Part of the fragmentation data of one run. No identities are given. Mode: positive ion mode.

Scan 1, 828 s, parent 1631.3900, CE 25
strong (>30%): 184.073
medium (5-30%): 185.077
weak (<5%): 816.702 815.698 86.097

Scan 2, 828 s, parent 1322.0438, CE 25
strong (>30%): 835.173 834.672
medium (5-30%): 835.672 977.637 614.622 632.633 805.636 805.136 978.639 86.097 518.859 615.627 633.636 392.388 806.137
weak (<5%): 519.360 794.570 104.107

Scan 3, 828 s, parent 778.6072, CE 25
strong (>30%): 654.614 778.606
medium (5-30%): 146.981

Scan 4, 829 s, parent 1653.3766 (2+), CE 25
strong (>30%): 837.679 838.683 778.606 779.610 654.614
medium (5-30%): 655.618 86.097 1653.376 198.089
weak (<5%): 839.685 146.982

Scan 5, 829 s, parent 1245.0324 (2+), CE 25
strong (>30%): 837.680 778.606 838.683 654.615 779.610
medium (5-30%): 655.618 86.097 839.685 146.981
weak (<5%): 780.613 1653.373 184.073

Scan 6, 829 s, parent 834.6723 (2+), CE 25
strong (>30%): 834.673 977.637
medium (5-30%): 632.633 614.622 805.135 805.636 518.859 86.097 184.073 978.641 392.388 633.636 794.571 615.626
weak (<5%): 519.360 918.564 104.107 264.268 710.614 743.138 346.012 768.557 489.324 146.982 121.101 427.326 775.600 135.117

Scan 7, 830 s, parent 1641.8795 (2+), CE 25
strong (>30%): 184.073
medium (5-30%): 837.680 198.089 104.107 1641.867 778.606 1234.525 86.097 826.683 827.184 838.683 815.699 654.615 961.661 632.632 1235.027 1234.024 779.610
weak (<5%): 827.683 614.622 797.650 918.717 918.216 797.147 962.661

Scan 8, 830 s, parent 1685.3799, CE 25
strong (>30%): 184.073
medium (5-30%): 870.693
weak (<5%): 86.097 815.699

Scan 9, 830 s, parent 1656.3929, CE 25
strong (>30%): 184.073
medium (5-30%): 86.097 839.686
weak (<5%): 780.613 841.708 815.698 779.611 838.683 655.619 840.689 104.107 656.622 781.616

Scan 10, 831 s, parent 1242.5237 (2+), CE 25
strong (>30%): 835.173 1242.510 834.673
medium (5-30%): 977.637 835.673 632.633 104.107 86.097 805.637 614.622 198.089 805.136 184.073 978.641 518.859 633.636 519.360 926.704 615.626 806.135
weak (<5%): 926.205 392.387 918.561

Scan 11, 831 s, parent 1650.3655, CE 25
strong (>30%): 835.173 198.089 834.673 184.073 104.107 86.097 835.673 1242.517 977.638 1243.021 632.632 614.622
medium (5-30%): 978.641 805.636 518.860 615.626 633.636 805.136 519.361 1650.360 392.388 1242.031 806.136 1243.510 794.576 836.174 979.642 926.705 918.567
weak (<5%): 264.268 926.208 795.580 837.680 393.391 199.092 185.076

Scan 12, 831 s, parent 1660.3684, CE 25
strong (>30%): 184.073
medium (5-30%): 185.076
weak (<5%): 845.681 86.097 844.677

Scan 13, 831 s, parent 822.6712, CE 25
strong (>30%): 184.073
medium (5-30%): 822.672
weak (<5%): 86.097

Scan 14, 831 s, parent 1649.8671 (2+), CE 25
strong (>30%): 834.672 835.173 1242.517 198.089 184.073 104.107 977.638
medium (5-30%): 86.097 1649.857 632.633 1242.014 1243.021 835.672 805.136 805.637 518.859 614.621 978.640 633.636 519.362 926.207 926.709
weak (<5%): 837.682 806.135 615.628 778.606 392.386

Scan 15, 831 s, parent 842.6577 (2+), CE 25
strong (>30%): 184.073
medium (5-30%): 185.077

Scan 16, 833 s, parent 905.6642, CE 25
strong (>30%): 778.607 837.680 654.615 184.073
medium (5-30%): 86.097 905.655 146.981
weak (<5%): 292.040 274.029 104.107 185.077

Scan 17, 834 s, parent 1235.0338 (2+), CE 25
strong (>30%): 184.073 1235.027
medium (5-30%): 827.684 104.107 827.185 86.097 837.681 838.684 778.606 919.219 632.632 918.720 779.610 198.089 654.616 826.686 961.666 962.662 828.187 797.648 633.640
weak (<5%): 614.622 185.076 815.697 655.614 1022.723 963.651 839.686 816.697 510.871

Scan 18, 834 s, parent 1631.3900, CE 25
strong (>30%): 184.073
medium (5-30%): 185.076
weak (<5%): 816.702 815.698 86.097

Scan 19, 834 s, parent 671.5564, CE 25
strong (>30%): 671.547
weak (<5%): 361.271 339.289 367.320 389.302

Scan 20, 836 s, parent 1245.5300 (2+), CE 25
strong (>30%): 837.680 778.606 838.683 654.615 779.610
medium (5-30%): 655.618 86.095 839.688
weak (<5%): 146.981 780.613 1653.373

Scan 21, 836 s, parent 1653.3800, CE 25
strong (>30%): 837.680 778.606 838.683 654.614 779.610 655.618
medium (5-30%): 86.097 146.982 198.089 1653.373
weak (<5%): 839.685

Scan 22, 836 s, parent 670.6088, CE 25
strong (>30%): 670.609

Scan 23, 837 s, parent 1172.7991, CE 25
strong (>30%): 1172.798
medium (5-30%): 1010.745

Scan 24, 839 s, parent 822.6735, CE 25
strong (>30%): 822.677 184.073
weak (<5%): 763.557 86.097 146.981

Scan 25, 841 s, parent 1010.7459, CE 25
strong (>30%): 1010.745
weak (<5%): 848.694

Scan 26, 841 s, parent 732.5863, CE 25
strong (>30%): 184.073
medium (5-30%): 430.335 448.345
weak (<5%): 490.393 471.362

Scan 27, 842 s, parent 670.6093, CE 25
strong (>30%): 670.609

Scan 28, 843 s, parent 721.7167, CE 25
strong (>30%): 264.268 184.073 630.617
medium (5-30%): 282.279 185.077 612.600 252.268
weak (<5%): 88.112

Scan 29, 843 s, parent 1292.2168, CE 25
strong (>30%): 670.609 644.594

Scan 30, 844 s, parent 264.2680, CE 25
strong (>30%): 264.268
weak (<5%): 82.066

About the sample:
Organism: Homo sapiens
Instrument: ABI Sciex 6600 TripleTOF
Run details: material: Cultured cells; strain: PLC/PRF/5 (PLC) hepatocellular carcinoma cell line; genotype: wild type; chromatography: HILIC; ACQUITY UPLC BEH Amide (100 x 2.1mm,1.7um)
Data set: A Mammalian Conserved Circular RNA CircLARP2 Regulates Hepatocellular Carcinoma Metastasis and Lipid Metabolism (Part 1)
